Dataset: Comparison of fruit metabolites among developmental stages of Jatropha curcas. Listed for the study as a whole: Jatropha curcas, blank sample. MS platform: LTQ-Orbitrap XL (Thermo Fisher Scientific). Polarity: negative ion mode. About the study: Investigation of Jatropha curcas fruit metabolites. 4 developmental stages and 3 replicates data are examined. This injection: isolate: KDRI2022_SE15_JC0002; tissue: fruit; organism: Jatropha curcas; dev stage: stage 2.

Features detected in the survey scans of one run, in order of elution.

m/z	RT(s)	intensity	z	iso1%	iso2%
766.284	1100	1.0e5	-	-	-
1047.260	1102	6.3e5	1	55	-
755.275	1102	3.4e5	1	36	-
287.077	1102	1.3e5	-	-	-
774.187	1104	6.4e5	1	36	9
865.197	1104	6.2e5	1	53	15
345.061	1104	5.2e5	1	18	-
814.212	1104	3.9e5	1	39	-
511.108	1104	3.8e5	1	25	-
651.073	1104	3.3e5	-	-	-
501.079	1104	3.3e5	1	23	37
685.072	1104	2.4e5	1	46	50
931.213	1104	2.4e5	1	48	-
167.035	1104	2.2e5	-	-	-
663.192	1104	2.2e5	-	-	-
1115.178	1104	1.2e5	1	52	-
1167.418	1105	3.6e5	1	43	-
427.181	1105	2.2e5	-	-	-
744.080	1105	2.2e5	2	69	-
1203.296	1105	2.2e5	1	63	34
1489.166	1105	1.1e5	1	91	-
337.085	1107	6.8e5	1	17	-
557.061	1107	5.0e5	-	-	-
119.050	1107	3.9e5	-	-	-
559.058	1107	2.7e5	1	30	19
719.275	1107	1.7e5	-	-	-
1307.182	1107	1.7e5	-	-	-
913.130	1107	1.6e5	2	90	-
951.487	1107	1.5e5	1	72	-
427.087	1107	1.2e5	-	-	-
337.106	1107	1.2e5	-	-	-
1082.179	1107	1.2e5	2	125	-
1453.275	1107	1.1e5	1	60	-
1013.291	1108	9.9e5	1	53	14
506.142	1108	9.7e5	2	58	-
844.242	1108	5.5e5	2	93	-
1000.229	1108	4.3e5	2	119	-
1325.266	1108	3.2e5	1	64	22
662.130	1110	7.3e5	2	60	-
831.179	1110	5.2e5	2	73	-
173.045	1110	5.0e5	-	-	-
675.694	1110	3.7e5	-	-	-
725.265	1110	3.5e5	1	37	-
675.166	1110	2.4e5	-	-	-
1169.279	1110	2.3e5	2	134	-
697.174	1110	1.9e5	1	44	-
400.088	1110	1.8e5	-	-	-
1077.297	1110	1.8e5	-	-	-
435.060	1110	1.7e5	-	-	-
821.177	1110	1.5e5	1	47	-
337.108	1110	1.5e5	-	-	-
337.074	1110	1.4e5	-	-	-
499.145	1110	1.4e5	-	-	-
493.080	1110	1.3e5	2	76	-
1156.215	1110	1.1e5	2	128	-
675.237	1110	1.1e5	-	-	-
623.161	1110	1.1e5	-	-	-
517.155	1112	5.8e5	1	20	-
699.249	1112	2.9e5	-	-	-
1437.779	1112	1.5e5	1	80	41
558.065	1112	1.3e5	-	-	-
947.244	1112	1.3e5	1	57	-
1308.187	1112	1.2e5	-	-	-
190.054	1112	1.2e5	-	-	-
461.035	1112	1.1e5	-	-	-
373.069	1112	1.1e5	-	-	-
1321.198	1112	1.1e5	-	-	-
361.150	1113	3.5e5	-	-	-
654.041	1113	3.5e5	2	48	-
513.160	1113	2.3e5	1	16	-
998.176	1113	2.0e5	1	53	-
653.088	1113	1.0e5	2	61	-
983.099	1115	8.5e5	1	48	16
175.061	1115	4.8e5	-	-	-
1153.259	1115	2.2e5	1	56	23
482.040	1115	2.0e5	-	-	-
950.088	1117	4.7e5	-	-	-
305.077	1117	2.5e5	-	-	-
576.126	1117	1.4e5	-	-	-
609.144	1119	4.6e5	1	30	-
431.118	1119	2.8e5	-	-	-
655.150	1119	1.6e5	-	-	-
387.224	1119	1.2e5	-	-	-
817.072	1119	1.2e5	1	51	-
863.078	1119	1.0e5	-	-	-
1146.688	1120	3.3e5	1	37	-
1179.431	1120	1.6e5	-	-	-
300.192	1120	1.4e5	-	-	-
977.109	1120	1.1e5	-	-	-
395.191	1122	9.4e5	1	22	-
404.149	1122	8.2e5	1	16	5
891.197	1122	5.1e5	1	47	19
575.030	1122	3.8e5	2	62	-
422.159	1122	3.1e5	1	19	-
773.083	1122	2.2e5	1	33	40
603.061	1122	2.0e5	1	37	-
350.097	1122	1.9e5	1	18	-
442.925	1122	1.6e5	-	-	-
827.202	1122	1.3e5	1	46	-
445.095	1122	1.3e5	-	-	-
510.154	1122	1.1e5	-	-	-
698.295	1122	1.0e5	-	-	-
863.102	1122	1.0e5	-	-	-
391.124	1124	2.7e5	-	-	-
865.196	1124	2.2e5	-	-	-
443.082	1124	2.0e5	-	-	-
784.093	1124	1.5e5	2	76	-
384.078	1124	1.5e5	-	-	-
215.032	1124	1.4e5	-	-	-
401.022	1124	1.3e5	-	-	-
571.046	1126	1.2e5	2	71	-
962.496	1126	1.1e5	1	49	-
797.141	1126	1.0e5	-	-	-
207.059	1127	9.2e5	1	12	-
399.092	1127	6.4e5	1	19	-
659.393	1127	4.4e5	1	36	10
1145.684	1127	4.4e5	-	-	-
732.062	1127	3.4e5	2	61	-
304.112	1127	1.8e5	-	-	-
593.150	1127	1.7e5	-	-	-
1137.089	1127	1.6e5	-	-	-
279.054	1127	1.5e5	-	-	-
1319.647	1127	1.2e5	-	-	-
333.119	1127	1.1e5	-	-	-
568.070	1129	7.3e5	1	24	65
697.210	1129	7.1e5	1	38	12
875.324	1129	6.9e5	1	35	-
399.025	1129	2.0e5	-	-	-
564.027	1129	1.8e5	2	36	-
542.032	1129	1.8e5	2	56	-
474.025	1129	1.4e5	2	48	-
1003.088	1129	1.4e5	1	33	-
211.061	1129	1.2e5	-	-	-
756.592	1129	1.2e5	2	101	-
394.107	1131	8.1e5	1	18	-
528.164	1131	3.1e5	1	26	-
438.930	1131	3.0e5	1	17	-
819.088	1131	2.9e5	-	-	-
305.077	1131	2.6e5	-	-	-
351.129	1131	2.1e5	-	-	-
1148.075	1131	1.9e5	1	41	-
1165.585	1131	1.9e5	1	28	-
1103.083	1131	1.8e5	1	67	-
1135.072	1131	1.3e5	1	51	-
344.182	1131	1.2e5	-	-	-
568.041	1131	1.2e5	2	69	-
679.077	1131	1.2e5	-	-	-
1049.287	1131	1.1e5	1	53	50
573.033	1133	9.3e5	2	61	-
551.038	1133	5.1e5	2	44	-
440.927	1133	3.8e5	1	19	-
219.965	1133	3.4e5	-	-	-
1178.428	1133	2.8e5	-	-	-
465.019	1133	2.1e5	2	49	-
565.155	1133	1.4e5	-	-	-
1448.788	1133	1.3e5	1	102	-
1129.062	1133	1.3e5	1	57	-
572.064	1133	1.1e5	-	-	-
447.150	1135	4.8e5	1	20	-
773.227	1135	1.0e5	-	-	-
1147.073	1136	2.9e5	-	-	-
657.166	1136	2.5e5	1	26	-
615.111	1136	2.4e5	-	-	-
799.103	1136	1.7e5	1	42	-
675.192	1136	1.3e5	1	38	-
385.113	1136	1.2e5	-	-	-
484.038	1136	1.1e5	2	71	-
625.139	1138	3.0e5	1	44	-
928.242	1138	2.7e5	1	44	-
352.067	1138	2.1e5	-	-	-
1137.590	1138	1.2e5	2	111	-
1159.275	1138	1.2e5	1	52	-
718.072	1138	1.2e5	-	-	-
509.040	1140	8.8e5	1	22	61
869.213	1140	7.3e5	1	45	-
325.048	1140	6.5e5	1	12	26
677.244	1140	4.2e5	1	45	-
381.176	1140	3.1e5	-	-	-
577.046	1140	2.6e5	2	57	-
671.255	1140	1.9e5	-	-	-
245.081	1140	1.7e5	-	-	-
1465.131	1140	1.5e5	1	70	29
730.285	1140	1.4e5	1	57	-
467.035	1140	1.4e5	-	-	-
417.152	1140	1.3e5	-	-	-
967.307	1140	1.2e5	-	-	-
901.238	1140	1.2e5	-	-	-
627.171	1140	1.1e5	-	-	-
225.057	1140	1.1e5	-	-	-
1145.071	1140	1.0e5	-	-	-
663.082	1141	5.1e5	1	38	-
1109.594	1141	1.9e5	1	52	-
753.165	1141	1.1e5	-	-	-
355.103	1141	1.1e5	-	-	-
601.233	1143	2.0e5	-	-	-
325.092	1143	1.7e5	-	-	-
562.041	1143	1.5e5	2	36	-
720.157	1143	1.2e5	2	94	-
987.094	1145	2.7e5	1	45	-
950.088	1145	2.1e5	-	-	-
657.180	1145	1.8e5	-	-	-
375.093	1145	1.2e5	-	-	-
983.099	1146	1.0e6	1	39	11
725.207	1146	4.5e5	1	43	-
994.114	1146	2.0e5	1	41	-
679.077	1146	1.2e5	-	-	-
482.040	1146	1.0e5	-	-	-
193.050	1148	3.9e5	1	10	-
735.212	1148	1.2e5	-	-	-
137.024	1150	6.4e5	-	-	-
498.124	1150	5.9e5	-	-	-
271.061	1150	3.3e5	-	-	-
907.241	1150	3.0e5	1	38	-
125.024	1150	2.7e5	-	-	-
1220.374	1150	2.6e5	1	48	-
525.124	1150	2.1e5	1	24	-
659.092	1150	1.8e5	1	30	-
297.097	1150	1.6e5	-	-	-
569.150	1150	1.5e5	1	23	-
533.096	1150	1.2e5	-	-	-
623.197	1150	1.2e5	-	-	-
595.166	1150	1.2e5	-	-	-
823.302	1152	9.3e5	1	43	-
757.161	1152	2.0e5	1	44	-
435.117	1152	2.0e5	-	-	-
817.313	1152	1.2e5	-	-	-
549.121	1152	1.1e5	-	-	-
1071.224	1153	4.4e5	1	57	-
1387.209	1153	2.3e5	1	74	26
989.110	1153	1.7e5	1	50	-
457.077	1153	1.7e5	-	-	-
1003.198	1153	1.5e5	-	-	-
730.285	1153	1.5e5	-	-	-
494.051	1153	1.4e5	-	-	-
540.046	1153	1.3e5	-	-	-
321.025	1155	8.2e5	1	14	-
465.067	1155	6.5e5	1	20	-
681.093	1155	4.1e5	1	31	-
571.223	1155	2.7e5	1	21	-
482.022	1155	2.5e5	2	46	-
698.083	1155	1.8e5	-	-	-
984.196	1156	4.8e5	1	54	16
317.040	1156	4.6e5	-	-	-
855.057	1156	3.3e5	1	37	59
1111.629	1156	3.3e5	-	-	-
563.140	1156	1.2e5	-	-	-
1163.067	1156	1.1e5	-	-	-
1269.119	1158	9.1e5	2	126	-
511.145	1158	6.5e5	1	23	-
465.139	1158	4.3e5	-	-	-
493.192	1158	4.2e5	1	28	-
1169.140	1158	2.3e5	2	106	-
586.015	1158	1.3e5	-	-	-
435.113	1158	1.2e5	-	-	-
951.157	1159	1.8e5	1	48	-
950.974	1159	1.7e5	1	41	-
1184.146	1159	1.5e5	2	76	-
1171.042	1159	1.4e5	-	-	-
965.088	1159	1.3e5	1	56	-
951.032	1161	6.0e5	1	55	12
466.529	1161	4.6e5	2	28	-
951.119	1161	4.5e5	1	48	-
951.007	1161	2.5e5	1	57	20
951.167	1161	1.7e5	1	44	-
951.189	1161	1.2e5	-	-	-
950.929	1161	1.1e5	1	54	-
933.063	1163	3.7e5	1	61	17
1125.627	1163	3.6e5	2	102	-
603.134	1163	2.6e5	1	37	-
1418.109	1163	1.6e5	2	148	-
950.996	1165	1.9e5	1	76	-
890.197	1165	1.5e5	2	90	-
950.947	1165	1.0e5	1	61	-
466.027	1166	1.1e6	1	12	-
951.018	1166	3.8e5	1	39	19
585.017	1166	2.7e5	2	49	-
1300.181	1166	1.8e5	1	85	-
493.021	1166	1.3e5	1	42	-
1049.038	1166	1.2e5	-	-	-
498.035	1166	1.2e5	2	53	-
1172.045	1166	1.0e5	1	106	-
1435.109	1168	3.5e5	2	134	-
621.267	1168	1.1e5	-	-	-
363.166	1170	5.5e5	1	14	-
483.077	1170	2.2e5	1	35	-
833.104	1170	1.5e5	-	-	-
1348.131	1170	1.2e5	2	118	-
389.181	1171	3.3e5	1	21	-
1204.638	1171	1.9e5	2	97	-
452.030	1171	1.9e5	2	38	-
1427.455	1171	1.1e5	-	-	-
474.025	1173	5.4e5	2	47	-
467.035	1173	4.7e5	2	48	-
1145.071	1173	3.0e5	1	54	-
664.028	1173	2.7e5	2	62	-
572.032	1173	2.0e5	2	57	-
1283.648	1173	1.7e5	2	124	-
1443.105	1173	1.6e5	2	110	-
1479.463	1173	1.1e5	-	-	-
175.025	1173	1.0e5	-	-	-
967.569	1174	5.9e5	1	36	-
949.057	1174	4.5e5	1	48	-
1212.636	1174	1.4e5	2	130	-
969.206	1174	1.1e5	2	96	-
1109.165	1174	1.1e5	-	-	-
1118.098	1176	3.5e5	2	99	-
561.033	1176	1.4e5	-	-	-
1316.175	1176	1.3e5	1	74	27
1003.044	1176	1.2e5	1	56	-
433.207	1178	6.7e5	1	18	-
593.014	1178	1.2e5	2	70	-
463.051	1178	1.0e5	-	-	-
697.211	1179	4.8e5	1	33	-
568.071	1179	4.7e5	1	27	65
528.165	1179	1.8e5	1	28	-
300.999	1179	1.4e5	-	-	-
1047.087	1179	1.3e5	2	90	-
557.023	1179	1.3e5	-	-	-
304.112	1179	1.2e5	-	-	-
442.925	1179	1.1e5	-	-	-
207.059	1181	8.5e5	-	-	-
349.105	1181	5.6e5	1	9	-
440.928	1181	2.0e5	-	-	-
969.118	1181	1.4e5	1	42	-
395.111	1181	1.2e5	-	-	-
967.036	1181	1.2e5	-	-	-
1448.789	1181	1.1e5	1	57	-
1001.110	1181	1.1e5	-	-	-
344.988	1182	2.4e5	-	-	-
497.259	1182	1.9e5	1	20	-
1127.606	1182	1.6e5	1	69	-
385.113	1182	1.2e5	-	-	-
1145.115	1182	1.2e5	1	73	-
215.033	1182	1.1e5	-	-	-
563.049	1184	1.0e6	2	47	-
335.134	1184	3.4e5	-	-	-
381.176	1184	2.8e5	-	-	-
730.285	1184	1.6e5	-	-	-
684.051	1184	1.4e5	-	-	-
417.153	1184	1.1e5	-	-	-
661.049	1186	4.9e5	2	73	-
573.033	1186	4.5e5	2	42	-
317.040	1186	3.3e5	2	33	-
652.043	1186	1.9e5	2	60	-
1323.105	1186	1.8e5	1	41	-
656.372	1186	1.0e5	-	-	-
374.999	1187	9.8e5	1	16	-
331.009	1187	8.1e5	1	13	-
1147.073	1187	5.5e5	1	62	22
505.098	1187	3.5e5	1	26	-
599.067	1187	2.5e5	1	24	-
287.019	1187	2.4e5	-	-	-
579.061	1187	1.0e5	2	57	-
983.098	1189	6.7e5	1	47	16
159.066	1189	3.2e5	-	-	-
875.202	1189	2.8e5	1	34	-
1165.083	1189	1.2e5	-	-	-
183.032	1191	7.9e5	-	-	-
183.026	1191	5.1e5	-	-	-
965.088	1191	3.4e5	1	50	-
183.034	1191	3.1e5	-	-	-
388.968	1191	1.6e5	-	-	-
939.146	1191	1.6e5	1	30	-
799.135	1191	1.5e5	1	39	-
1013.355	1191	1.5e5	1	42	-
127.004	1191	1.4e5	-	-	-
402.999	1192	1.1e6	1	17	60
219.006	1192	6.0e5	-	-	-
747.176	1192	5.8e5	1	44	12
140.011	1192	4.6e5	1	7	-
168.006	1192	4.2e5	-	-	-
133.014	1192	2.8e5	-	-	-
221.003	1192	2.0e5	-	-	-
194.988	1192	1.5e5	-	-	-
797.425	1192	1.1e5	-	-	-
1013.255	1194	6.6e5	1	51	16
124.017	1194	5.4e5	-	-	-
139.004	1194	3.5e5	-	-	-
125.024	1194	2.7e5	-	-	-
912.248	1194	1.9e5	1	54	-
136.988	1194	1.1e5	-	-	-
783.153	1194	1.0e5	-	-	-
641.051	1195	4.9e5	2	49	-
1283.109	1195	4.9e5	1	61	25
633.145	1195	3.2e5	1	27	-
111.009	1195	2.1e5	-	-	-
329.066	1197	3.3e5	-	-	-
899.223	1197	3.0e5	1	44	-
1167.280	1197	2.4e5	1	53	22
769.197	1197	2.0e5	1	33	-
777.187	1197	1.8e5	-	-	-
1401.186	1197	1.5e5	1	59	28
723.192	1197	1.3e5	-	-	-
593.150	1198	5.2e5	1	22	-
393.046	1198	3.4e5	2	34	-
495.113	1198	3.2e5	1	25	-
1053.250	1198	3.1e5	1	53	23
1207.276	1198	2.3e5	-	-	-
167.035	1198	1.7e5	-	-	-
865.197	1198	1.5e5	1	35	-
